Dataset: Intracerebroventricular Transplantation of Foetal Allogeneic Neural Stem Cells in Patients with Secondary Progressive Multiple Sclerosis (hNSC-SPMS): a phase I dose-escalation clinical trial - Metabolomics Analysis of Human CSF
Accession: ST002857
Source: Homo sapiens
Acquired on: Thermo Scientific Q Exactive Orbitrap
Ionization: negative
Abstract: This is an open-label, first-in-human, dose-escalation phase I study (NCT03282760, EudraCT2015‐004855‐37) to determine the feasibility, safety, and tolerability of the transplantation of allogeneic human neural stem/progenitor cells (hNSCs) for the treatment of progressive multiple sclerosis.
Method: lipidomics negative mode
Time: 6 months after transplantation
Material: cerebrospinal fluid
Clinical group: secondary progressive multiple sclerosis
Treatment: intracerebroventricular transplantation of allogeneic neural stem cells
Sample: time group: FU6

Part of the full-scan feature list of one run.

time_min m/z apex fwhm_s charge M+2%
4.43 511.234 1.8e4 43 - -
4.43 454.172 1.5e4 31 - -
4.43 431.033 8.0e3 6 - -
4.43 135.044 7.6e3 7 - -
4.43 573.110 2.4e4 27 - -
4.43 339.327 9.2e3 10 - -
4.43 208.109 8.7e3 2 - -
4.43 167.019 7.7e3 3 - -
4.44 222.952 2.4e4 50 - -
4.44 181.952 1.9e4 31 - -
4.44 340.204 1.1e4 38 - -
4.45 524.112 2.2e4 14 - -
4.45 236.977 2.2e4 31 - -
4.45 312.173 1.8e4 31 - -
4.45 152.936 1.7e4 31 - -
4.45 680.551 1.1e4 21 - -
4.45 289.033 1.1e4 31 - -
4.45 373.064 1.0e4 27 - -
4.46 243.899 7.5e4 26 - -
4.46 326.188 1.6e4 63 - -
4.46 273.979 1.6e4 31 - -
4.46 137.027 1.5e4 64 - -
4.46 171.077 9.3e3 15 - -
4.46 196.842 9.0e3 4 - -
4.46 320.990 8.8e3 7 - -
4.46 279.233 7.5e3 4 - -
4.46 225.926 6.2e4 65 - -
4.46 198.907 4.7e4 60 - -
4.46 139.006 4.0e4 66 - -
4.46 288.996 3.0e4 29 - -
4.46 171.888 2.7e4 57 - -
4.46 181.053 1.6e4 32 - -
4.46 479.256 1.6e4 34 - -
4.46 438.177 1.4e4 28 - -
4.46 282.252 1.1e4 20 - -
4.46 490.254 1.0e4 7 - -
4.47 375.182 7.4e4 65 1 -
4.47 206.974 3.3e4 49 - -
4.47 183.930 1.4e4 59 - -
4.47 429.124 1.0e4 13 - -
4.47 173.081 9.6e3 18 - -
4.48 311.169 8.9e4 70 - -
4.48 166.993 3.2e4 86 - -
4.48 211.929 2.5e4 29 - -
4.48 128.034 6.7e3 4 - -
4.48 339.200 4.6e4 67 - -
4.48 417.323 2.4e4 26 - -
4.48 567.007 2.2e4 28 - -
4.48 649.011 1.5e4 29 - -
4.48 633.036 1.3e4 26 - -
4.48 731.013 1.1e4 17 - -
4.48 347.974 1.0e4 16 - -
4.48 285.114 8.4e3 8 - -
4.48 715.039 8.3e3 9 - -
4.48 719.150 7.7e3 5 - -
4.49 223.376 1.8e4 3 - -
4.50 307.195 1.3e4 60 - -
4.50 265.947 1.3e4 45 - -
4.50 222.684 1.0e4 3 - -
4.50 279.164 1.0e4 24 - -
4.50 271.941 1.0e4 20 - -
4.50 300.044 9.4e3 16 - -
4.51 477.214 3.7e4 61 - -
4.51 293.180 2.4e4 62 - -
4.51 403.001 2.2e4 26 - -
4.51 222.679 1.3e4 3 - -
4.51 161.913 9.9e3 4 - -
4.51 156.990 9.5e3 5 - -
4.51 500.978 8.9e3 7 - -
4.51 239.202 8.1e3 4 - -
4.51 164.963 8.1e3 12 - -
4.51 417.193 5.1e4 35 - -
4.51 489.250 2.6e4 31 - -
4.51 157.907 2.4e4 52 - -
4.51 447.135 2.0e4 63 - -
4.51 309.175 1.3e4 54 - -
4.51 205.997 1.3e4 23 - -
4.51 664.984 1.2e4 23 - -
4.51 245.984 7.8e3 5 - -
4.52 325.185 7.8e4 69 - -
4.52 210.931 2.9e4 29 - -
4.52 216.880 2.7e4 29 - -
4.52 165.058 1.7e4 60 - -
4.52 527.257 1.6e4 51 - -
4.52 209.085 1.5e4 30 - -
4.52 197.930 1.4e4 37 - -
4.52 501.088 1.3e4 36 - -
4.52 129.055 1.2e4 59 - -
4.52 704.600 9.3e3 4 - -
4.52 359.151 8.6e3 10 - -
4.52 385.173 8.1e3 6 - -
4.52 166.098 7.1e3 4 - -
4.53 277.185 9.2e4 65 - -
4.53 247.014 1.5e4 26 - -
4.53 365.219 1.4e4 26 - -
4.53 244.156 1.1e4 8 - -
4.53 585.286 7.5e3 3 - -
4.53 177.103 7.0e3 4 - -
4.54 208.950 2.3e4 92 - -
4.54 353.201 8.9e3 10 - -
4.54 159.102 8.9e3 9 - -
4.54 215.093 8.8e3 7 - -
4.54 187.884 7.5e3 2 - -
4.54 421.187 6.5e4 73 - -
4.54 196.842 1.1e4 4 - -
4.54 203.990 8.7e3 10 - -
4.54 225.186 7.2e3 6 - -
4.56 463.235 2.0e4 31 - -
4.56 285.271 1.1e4 13 - -
4.56 859.708 1.1e4 17 - -
4.56 210.125 8.6e3 5 - -
4.56 743.381 8.0e3 9 - -
4.57 414.159 1.3e4 39 - -
4.57 290.969 1.2e4 25 - -
4.57 397.245 1.5e4 31 - -
4.58 263.950 3.8e4 39 - -
4.58 170.910 1.1e4 34 - -
4.58 717.613 9.6e3 7 - -
4.58 275.045 8.1e3 4 - -
4.59 169.086 1.1e4 13 - -
4.60 162.019 9.2e3 5 - -
4.61 719.345 1.6e4 31 - -
4.61 574.110 1.1e4 28 - -
4.61 196.842 1.1e4 5 - -
4.61 672.101 9.9e3 11 - -
4.61 145.086 7.6e3 6 - -
4.62 227.973 8.9e3 5 - -
4.62 551.033 2.2e4 27 - -
4.62 422.191 1.8e4 35 - -
4.62 702.337 1.2e4 26 - -
4.62 161.913 7.8e3 4 - -
4.62 171.066 6.8e3 3 - -
4.63 223.375 1.6e4 5 - -
4.63 330.292 8.9e3 3 - -
4.63 201.113 8.3e3 6 - -
4.64 453.206 2.8e4 29 - -
4.64 302.148 1.7e4 56 - -
4.64 205.090 1.5e4 65 - -
4.64 357.142 1.4e4 49 - -
4.65 222.680 1.2e4 3 - -
4.65 359.150 9.4e3 8 - -
4.65 490.253 8.9e3 3 - -
4.65 659.324 6.8e3 2 - -
4.66 519.297 1.7e4 49 - -
4.67 582.981 9.6e3 4 - -
4.67 503.203 8.8e3 3 - -
4.67 292.026 8.8e3 2 - -
4.68 497.168 1.0e4 5 - -
4.68 187.108 7.2e3 3 - -
4.68 168.913 1.6e4 29 - -
4.68 347.974 1.2e4 2 - -
4.68 275.045 9.6e3 5 - -
4.68 199.108 8.6e3 4 - -
4.68 554.347 8.6e3 3 - -
4.68 245.984 8.4e3 5 - -
4.69 189.861 2.6e4 35 - -
4.69 192.994 1.9e4 32 - -
4.69 178.942 1.7e4 32 - -
4.69 193.854 1.0e4 15 - -
4.70 192.958 1.2e5 30 - -
4.70 219.977 9.4e4 31 - -
4.70 220.996 5.7e4 5 - -
4.70 334.971 4.2e4 4 - -
4.70 393.963 2.3e4 6 - -
4.70 350.948 2.0e4 4 - -
4.70 320.955 2.0e4 7 - -
4.70 189.984 1.9e4 17 - -
4.70 190.859 1.8e4 27 - -
4.70 205.961 1.8e4 45 - -
4.70 336.968 1.8e4 4 - -
4.70 205.997 1.5e4 8 - -
4.70 188.971 1.3e4 12 - -
4.70 377.968 1.2e4 3 - -
4.70 337.945 1.0e4 2 - -
4.70 232.998 9.0e3 2 - -
4.70 176.980 9.9e4 31 1 46
4.70 374.993 9.5e4 3 1 46
4.70 345.000 7.7e4 3 1 15
4.70 204.000 6.7e4 33 - -
4.70 329.022 4.2e4 4 - -
4.70 194.955 4.0e4 30 - -
4.70 361.990 3.2e4 4 - -
4.70 360.977 2.8e4 3 - -
4.70 392.966 2.5e4 4 - -
4.70 394.982 2.4e4 3 - -
4.70 174.992 2.3e4 5 - -
4.70 346.012 2.0e4 4 - -
4.70 456.996 1.9e4 2 - -
4.70 330.984 1.6e4 2 - -
4.70 330.024 1.6e4 3 - -
4.70 177.968 1.5e4 36 - -
4.70 341.110 1.5e4 3 - -
4.70 320.990 1.4e4 3 - -
4.70 162.965 1.4e4 41 - -
4.70 212.948 1.3e4 5 - -
4.70 171.014 1.2e4 24 - -
4.70 201.322 1.2e4 2 - -
4.70 221.067 1.0e4 12 - -
4.70 304.978 9.5e3 4 - -
4.70 394.961 9.2e3 2 - -
4.71 157.035 4.2e4 5 - -
4.71 441.018 3.8e4 3 - -
4.71 379.004 3.7e4 3 - -
4.71 222.977 2.6e4 4 - -
4.71 377.986 2.6e4 4 - -
4.71 284.991 2.3e4 3 - -
4.71 501.027 1.6e4 3 - -
4.71 476.985 1.3e4 2 - -
4.71 172.993 1.2e4 17 - -
4.71 274.962 1.2e4 2 - -
4.71 364.989 1.1e4 2 - -
4.71 259.122 9.6e3 8 - -
4.72 237.992 4.7e4 4 - -
4.72 269.013 4.2e4 3 - -
4.72 425.041 2.5e4 3 - -
4.72 378.984 2.4e4 4 - -
4.72 286.003 1.9e4 2 - -
4.72 254.949 1.8e4 3 - -
4.72 258.984 1.6e4 4 - -
4.72 279.076 1.2e4 3 - -
4.72 352.933 1.0e4 2 - -
4.72 301.981 9.6e3 2 - -
4.72 168.002 9.5e3 3 - -
4.73 365.032 6.5e4 3 - -
4.73 238.990 5.6e4 3 - -
4.73 400.999 4.2e4 2 - -
4.73 381.011 4.0e4 3 - -
4.73 178.950 3.6e4 2 - -
4.73 303.023 3.5e4 2 - -
4.73 260.954 3.4e4 2 - -
4.73 194.981 3.0e4 3 - -
4.73 161.010 2.6e4 2 - -
4.73 463.013 2.2e4 2 - -
4.73 271.941 2.1e4 4 - -
4.73 276.932 2.0e4 2 - -
4.73 317.977 1.8e4 2 - -
4.73 127.000 1.8e4 2 - -
4.73 194.928 1.7e4 2 - -
4.73 351.017 1.7e4 2 - -
4.73 366.994 1.7e4 2 - -
4.73 190.986 1.7e4 6 - -
4.73 243.953 1.7e4 14 - -
4.73 172.957 1.5e4 4 - -
4.73 229.930 1.3e4 3 - -
4.73 215.005 1.3e4 3 - -
4.73 196.994 1.1e4 5 - -
4.73 237.950 1.1e4 30 - -
4.73 173.081 9.7e3 10 - -
4.73 156.990 7.8e3 11 - -
4.74 305.024 7.6e4 32 - -
4.74 141.052 5.7e4 2 - -
4.74 316.979 4.4e4 2 - -
4.74 238.969 3.7e4 6 - -
4.74 325.017 3.4e4 2 - -
4.74 318.994 3.3e4 5 - -
4.74 238.892 3.3e4 3 - -
4.74 142.019 2.8e4 10 - -
4.74 447.035 2.4e4 2 - -
4.74 174.954 2.3e4 31 - -
4.74 398.983 2.3e4 3 - -
4.74 407.021 2.2e4 4 - -
4.74 243.014 2.1e4 2 - -
4.74 260.874 2.1e4 2 - -
4.74 154.947 1.5e4 3 - -
4.74 220.960 1.5e4 4 - -
4.74 291.008 1.4e4 2 - -
4.74 263.013 1.2e4 9 - -
4.74 272.151 1.2e4 10 - -
4.74 240.969 9.9e3 10 - -
4.74 156.980 1.6e4 14 - -
4.75 232.156 7.9e3 3 - -
4.75 310.178 6.7e3 8 - -
4.76 217.119 8.1e3 2 - -
4.76 131.070 6.9e3 2 - -
4.76 254.140 6.8e3 2 - -
4.76 249.136 6.8e3 6 - -
4.77 223.376 2.7e4 4 - -
4.77 222.684 1.6e4 2 - -
4.77 223.120 9.8e3 2 - -
4.77 286.203 9.0e3 7 - -
4.77 543.120 8.0e3 7 - -
4.77 263.140 7.8e3 3 - -
4.77 235.120 7.1e3 5 - -
4.77 298.178 6.9e3 3 - -
4.77 264.182 6.9e3 5 - -
4.77 224.148 6.5e3 3 - -
4.77 129.091 5.8e3 3 - -
4.77 159.975 3.3e4 37 - -
4.77 222.679 1.9e4 6 - -
4.77 284.170 1.6e4 5 - -
4.77 214.108 1.0e4 4 - -
4.77 238.145 9.8e3 9 - -
4.77 250.145 8.4e3 7 - -
4.77 240.161 8.2e3 7 - -
4.77 237.161 8.1e3 2 - -
4.77 171.121 6.8e3 4 - -
4.77 138.091 6.3e3 3 - -
4.77 275.152 5.3e3 4 - -
4.78 208.098 9.6e3 7 - -
4.78 282.995 8.3e3 5 - -
4.78 196.901 7.9e3 3 - -
4.78 492.991 6.8e3 5 - -
4.78 206.118 6.7e3 6 - -
4.78 296.162 6.4e3 3 - -
4.78 158.126 6.4e3 5 - -
4.79 582.105 1.2e4 10 - -
4.79 277.156 8.8e3 6 - -
4.79 583.102 7.5e3 5 - -
4.79 743.194 7.4e3 2 - -
4.79 491.090 7.4e3 2 - -
4.79 229.109 6.6e3 3 - -
4.80 328.985 2.9e4 11 - -
4.80 595.101 2.3e4 11 - -
4.80 247.018 1.8e4 12 - -
4.80 674.099 9.5e3 8 - -
4.80 597.100 9.1e3 11 - -
4.80 252.136 6.9e3 4 - -
4.80 227.029 6.7e3 5 - -
4.80 410.988 1.7e4 12 - -
4.80 747.137 9.3e3 6 - -
4.80 172.142 7.0e3 9 - -
4.80 574.993 5.8e3 2 - -
4.81 300.044 1.1e4 17 - -
4.81 215.129 1.0e4 14 - -
4.81 507.085 9.8e3 13 - -
4.81 669.121 9.1e3 10 - -
4.81 242.061 9.1e3 4 - -
4.81 243.053 9.0e3 13 - -
4.81 655.160 7.3e3 5 - -
4.81 257.176 7.1e3 4 - -
4.81 222.936 7.0e3 5 - -
4.81 165.019 7.0e3 9 - -
4.81 331.959 5.9e3 4 - -
4.81 581.141 5.6e3 4 - -
4.82 581.105 2.2e4 8 - -
4.82 411.024 1.4e4 6 - -
4.82 434.219 1.1e4 14 - -
4.82 431.033 1.0e4 14 - -
4.82 449.062 9.8e3 11 - -
4.82 438.822 7.6e3 11 - -
4.82 254.221 7.2e3 9 - -
4.82 377.004 7.2e3 4 - -
4.82 505.052 7.1e3 7 - -
4.82 448.083 6.9e3 7 - -
4.82 316.058 6.9e3 8 - -
4.82 361.260 6.5e3 4 - -
4.82 179.118 6.4e3 5 - -
4.82 389.291 3.2e4 9 1 -
4.82 222.684 1.3e4 5 - -
4.82 611.133 1.1e4 8 - -
4.82 197.154 8.9e3 12 - -
4.82 427.019 6.6e3 9 - -
4.82 287.152 6.1e3 3 - -
4.82 240.135 5.9e3 2 - -
4.82 262.203 5.7e3 7 - -
4.83 449.044 2.3e4 7 1 -
4.83 233.155 9.5e3 9 - -
4.83 247.054 7.6e3 7 - -
4.83 187.108 5.0e3 5 - -
4.84 671.100 4.2e4 8 1 50
4.84 352.982 9.8e3 8 - -
4.84 596.122 9.3e3 10 - -
4.84 134.046 8.1e3 14 - -
4.84 199.097 7.6e3 9 - -
4.84 368.977 6.7e3 4 - -
4.84 191.118 6.4e3 7 - -
4.84 243.160 5.9e3 6 - -
4.84 256.156 5.6e3 2 - -
4.84 803.160 8.1e3 6 - -
4.85 214.108 8.0e3 4 - -
4.85 299.259 7.6e3 5 - -
4.85 235.109 6.9e3 5 - -
4.85 180.066 6.5e3 8 - -
4.85 212.140 5.8e3 3 - -
4.85 289.167 5.7e3 3 - -
4.86 175.133 6.8e3 10 - -
4.86 264.172 6.8e3 4 - -
4.86 310.935 8.1e3 11 - -
4.86 156.990 6.3e3 7 - -
4.86 201.149 5.4e3 3 - -
4.86 255.161 5.2e3 3 - -
4.87 196.901 9.7e3 4 - -
4.87 201.113 7.5e3 15 - -
4.87 129.091 6.0e3 3 - -
4.88 221.025 9.0e3 9 - -
4.88 525.133 5.9e3 4 - -
4.89 270.979 7.1e3 6 - -
4.89 202.987 6.1e3 3 - -
4.89 232.155 6.9e3 9 - -
4.89 194.883 5.4e3 5 - -
4.90 492.991 7.8e3 4 - -
4.90 204.124 6.6e3 3 - -
4.90 135.894 6.2e3 3 - -
4.90 473.219 6.0e3 5 - -
4.91 207.088 8.6e3 8 - -
4.91 221.067 7.4e3 10 - -
4.92 161.913 6.5e3 5 - -
4.92 128.071 4.6e3 2 - -
4.93 158.126 6.8e3 6 - -
4.94 155.070 8.0e3 7 - -
4.94 201.124 5.7e3 3 - -
4.96 238.145 7.4e3 5 - -
4.96 226.156 5.7e3 4 - -
